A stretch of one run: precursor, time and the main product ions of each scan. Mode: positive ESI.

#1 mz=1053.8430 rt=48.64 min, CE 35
825.511	100
939.763	36
1012.347	55
1035.894	55
1036.564	67
1040.307	60
1045.209	54

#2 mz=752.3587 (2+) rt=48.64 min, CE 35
328.700	12
363.261	11
388.425	39
481.638	26
510.431	36
545.199	11
574.834	5
588.634	17
590.458	55
593.318	6
594.239	20
637.490	31
640.295	9
651.524	13
669.467	26
673.522	16
677.692	13
679.314	12
681.714	34
694.556	29
724.564	19
725.787	25
734.387	18
736.680	27
1033.574	8
1034.518	100
1183.688	43
1487.022	20

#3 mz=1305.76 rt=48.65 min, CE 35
616.368	8
836.911	16
871.373	10
908.969	21
921.743	11
997.581	8
1094.617	12
1097.748	8
1111.224	7
1133.155	29
1151.593	25
1152.514	15
1157.822	9
1174.682	11
1205.712	11
1209.571	8
1213.319	16
1214.587	8
1216.150	28
1229.335	7
1236.677	12
1238.058	8
1239.741	8
1242.555	10
1256.501	20
1258.264	10
1259.129	30
1260.077	20
1265.111	29
1269.410	9
1272.550	94
1276.482	10
1279.216	100
1279.875	46
1282.198	32
1288.076	12

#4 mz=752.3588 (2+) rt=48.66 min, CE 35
240.023	9
306.607	12
346.933	5
377.951	7
395.477	7
431.389	4
433.445	9
470.413	15
553.362	13
589.523	12
590.268	10
593.632	13
619.964	9
655.310	13
674.774	4
683.523	4
714.755	3
717.148	6
735.494	6
916.594	4
1034.337	100
1051.895	9
1066.875	12

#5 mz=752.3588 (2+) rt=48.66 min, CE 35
429.437	4
451.281	6
470.340	39
547.631	4
568.958	3
590.632	8
619.370	5
831.916	13
904.467	4
935.563	5
943.057	19
1017.291	11
1034.444	100
1129.618	4

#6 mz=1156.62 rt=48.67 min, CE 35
596.315	16
721.071	61
760.799	91
994.220	18
1027.118	84
1129.407	100
1137.933	37
1141.441	88

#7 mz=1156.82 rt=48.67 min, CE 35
562.831	31
597.553	36
602.035	9
816.190	11
820.886	10
943.067	47
1010.203	21
1043.700	42
1058.651	25
1098.850	91
1121.071	87
1125.054	34
1140.642	100
1141.259	71

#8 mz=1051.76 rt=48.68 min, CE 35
312.152	33
334.158	25
403.442	49
461.399	50
500.921	37
534.512	91
675.283	60
689.468	65
764.426	100
823.729	36
893.967	27
920.712	54
936.082	51
939.767	36
991.551	30

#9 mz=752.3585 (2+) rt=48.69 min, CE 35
250.323	14
266.968	10
345.256	3
470.462	27
590.971	4
621.420	12
647.317	5
688.565	6
716.155	15
719.443	5
724.162	4
732.350	25
734.363	7
735.423	7
743.088	4
822.131	3
935.771	9
968.622	13
1016.552	6
1020.503	18
1030.667	13
1034.489	100
1074.494	7
1098.308	15
1356.483	3
1370.677	13

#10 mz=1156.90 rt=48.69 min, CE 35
355.314	6
498.178	13
662.575	5
693.415	26
725.338	6
737.245	6
784.445	8
885.238	10
953.271	31
971.654	21
974.820	19
1015.147	4
1016.456	5
1024.316	43
1061.312	5
1069.285	25
1100.916	14
1109.770	11
1118.422	40
1129.144	6
1138.684	5
1139.757	100

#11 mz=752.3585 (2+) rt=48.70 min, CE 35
470.312	29
637.300	4
822.161	5
935.428	3
1016.473	11
1017.489	3
1034.456	100
1035.340	6

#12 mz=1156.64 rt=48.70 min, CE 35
522.121	9
716.498	5
783.754	9
833.220	12
923.477	4
953.243	10
960.864	18
985.351	31
1021.143	17
1026.464	20
1035.396	41
1043.184	50
1111.731	13
1126.693	11
1132.539	100
1138.729	61
1139.432	19
1140.268	16

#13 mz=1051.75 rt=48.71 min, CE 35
393.473	17
596.765	41
627.319	24
655.463	15
687.846	15
714.724	3
738.777	20
785.532	20
810.705	24
823.025	35
828.567	14
849.306	9
865.463	22
888.304	55
892.954	7
893.636	12
938.883	58
939.878	20
1015.087	30
1016.092	15
1018.687	15
1032.271	100
1033.700	6
1034.995	5

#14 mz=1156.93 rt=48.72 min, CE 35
360.690	15
464.186	35
800.142	56
805.485	13
817.695	100
842.627	12
893.382	17
914.636	21
923.203	10
947.215	21
956.505	24
966.592	31
1022.859	31
1122.839	18
1135.141	53
1142.774	56

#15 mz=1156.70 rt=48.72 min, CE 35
365.333	43
421.409	33
580.059	18
643.236	21
733.772	64
830.121	84
840.660	55
882.775	23
942.256	17
958.616	38
1039.769	37
1043.410	8
1046.490	46
1090.735	100
1136.159	62
1140.151	100

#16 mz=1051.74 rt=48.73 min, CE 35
415.294	6
419.212	4
455.105	13
485.238	4
499.187	6
500.138	5
556.307	7
570.264	14
607.326	4
637.268	5
692.358	7
808.909	9
898.513	8
915.495	7
934.386	10
939.914	12
943.686	14
953.117	12
979.791	5
987.455	8
989.710	11
998.619	30
1006.288	11
1013.451	27
1015.180	100
1016.726	5
1017.450	55
1018.464	7
1019.628	8
1022.341	17
1032.793	5
1034.099	80
1036.826	3

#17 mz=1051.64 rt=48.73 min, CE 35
443.497	11
500.314	7
582.921	22
692.731	14
807.686	32
848.173	16
930.636	100
1036.827	14

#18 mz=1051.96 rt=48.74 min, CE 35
420.723	32
481.323	9
507.261	15
517.393	49
619.458	9
711.578	5
733.234	31
849.045	38
860.340	18
876.850	11
905.043	6
921.919	100
971.982	10
981.830	32
1000.430	36
1008.088	76
1023.584	14
1034.756	29
1037.082	8

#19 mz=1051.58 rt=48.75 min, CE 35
503.679	24
509.546	12
578.529	5
921.598	7
931.497	23
941.220	8
946.599	44
1011.243	74
1034.258	100

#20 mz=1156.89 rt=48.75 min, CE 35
492.401	21
585.512	10
773.312	38
839.486	24
845.103	24
898.589	24
909.467	32
921.933	53
927.642	38
932.042	14
946.681	17
950.465	28
951.993	18
967.115	36
994.613	15
1008.918	9
1009.559	15
1035.797	9
1055.896	24
1058.695	12
1062.607	14
1076.628	15
1079.438	24
1103.415	53
1107.010	18
1108.263	16
1113.803	28
1119.056	58
1122.468	62
1126.907	100
1127.945	49
1128.692	75
1129.762	8
1133.784	17
1137.507	84
1143.508	23

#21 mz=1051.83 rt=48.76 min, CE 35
451.260	11
666.447	27
691.395	37
719.239	21
819.472	37
833.569	41
837.428	18
903.523	21
904.580	18
937.939	31
938.722	18
943.249	100
951.782	34
987.690	54
992.784	100
1014.806	18
1016.853	28
1033.189	36
1035.950	28

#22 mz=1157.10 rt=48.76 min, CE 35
496.758	57
530.351	8
578.162	22
622.296	23
642.224	25
681.309	15
751.765	6
852.899	9
970.744	52
980.900	11
1004.305	5
1007.031	16
1010.942	11
1026.304	6
1042.185	29
1049.266	9
1082.456	7
1087.246	100
1105.762	33
1122.653	46
1134.662	21
1139.566	6

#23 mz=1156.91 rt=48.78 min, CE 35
436.113	23
463.287	24
491.276	18
544.672	22
576.779	21
660.272	21
729.750	17
730.699	45
870.870	28
874.695	41
892.938	16
903.271	19
906.279	29
914.773	28
948.329	29
970.652	32
990.504	32
1006.846	61
1012.621	18
1022.730	18
1049.007	24
1053.991	37
1080.379	34
1093.706	58
1095.237	20
1102.917	18
1106.975	38
1121.636	18
1124.219	53
1125.328	100
1126.716	25
1133.305	87
1135.066	40
1136.800	17
1139.454	86
1143.665	29

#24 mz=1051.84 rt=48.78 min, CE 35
439.372	21
688.417	41
797.550	38
829.212	18
869.873	19
876.589	9
954.529	10
967.583	100
1012.052	18
1022.618	58

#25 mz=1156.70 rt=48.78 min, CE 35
379.219	6
453.054	22
507.479	20
640.600	10
726.821	27
847.406	24
880.608	9
892.615	6
907.909	13
931.313	11
960.530	6
1008.688	7
1009.790	12
1056.962	5
1112.163	42
1121.735	12
1133.574	100
1145.809	56

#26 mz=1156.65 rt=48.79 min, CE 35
534.244	37
623.312	4
651.407	10
652.272	15
665.469	7
685.439	13
709.419	14
728.400	27
785.088	21
793.873	15
876.433	5
889.271	12
966.561	16
1051.645	100
1055.534	13
1078.424	27
1091.210	8
1097.363	4
1123.031	15
1126.912	54
1135.531	16

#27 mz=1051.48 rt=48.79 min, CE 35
406.190	23
465.881	6
478.196	23
520.282	8
773.279	22
878.437	10
972.078	49
1001.793	100
1007.816	14
1032.740	39

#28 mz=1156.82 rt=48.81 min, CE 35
594.412	30
624.618	13
910.481	28
911.739	21
966.425	6
977.605	16
1046.437	27
1079.199	100
1138.730	5
1142.201	62

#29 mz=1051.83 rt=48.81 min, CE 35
430.208	62
492.428	25
666.520	17
683.642	52
691.351	30
788.514	15
789.533	36
796.707	12
799.666	31
829.374	23
839.695	41
841.358	60
855.486	27
868.616	42
886.466	17
920.481	7
922.337	31
939.297	31
979.560	46
1000.989	11
1027.908	35
1033.305	49
1034.812	100

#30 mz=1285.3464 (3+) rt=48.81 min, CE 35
1256.424	36
1257.448	19
1258.730	31
1262.645	13
1268.708	16
1293.634	31
1313.827	12
1320.671	35
1348.938	12
1350.367	12
1351.129	50
1352.763	18
1363.454	17
1383.126	32
1389.854	16
1411.099	15
1412.474	17
1441.121	22
1453.045	14
1469.239	14
1474.862	12
1478.093	16
1602.933	11
1859.848	25
1916.489	16
1919.357	33
1934.116	19
1945.667	15
1956.783	100
1973.143	16
1977.185	13
1983.925	29
1988.949	36
1992.703	14
1993.883	12
1997.578	18

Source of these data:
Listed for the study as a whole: food metagenome, blank sample
Acquired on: LTQ-FT (Thermo Fisher Scientific)
Run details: organism: food metagenome; food: Pork hum
Study: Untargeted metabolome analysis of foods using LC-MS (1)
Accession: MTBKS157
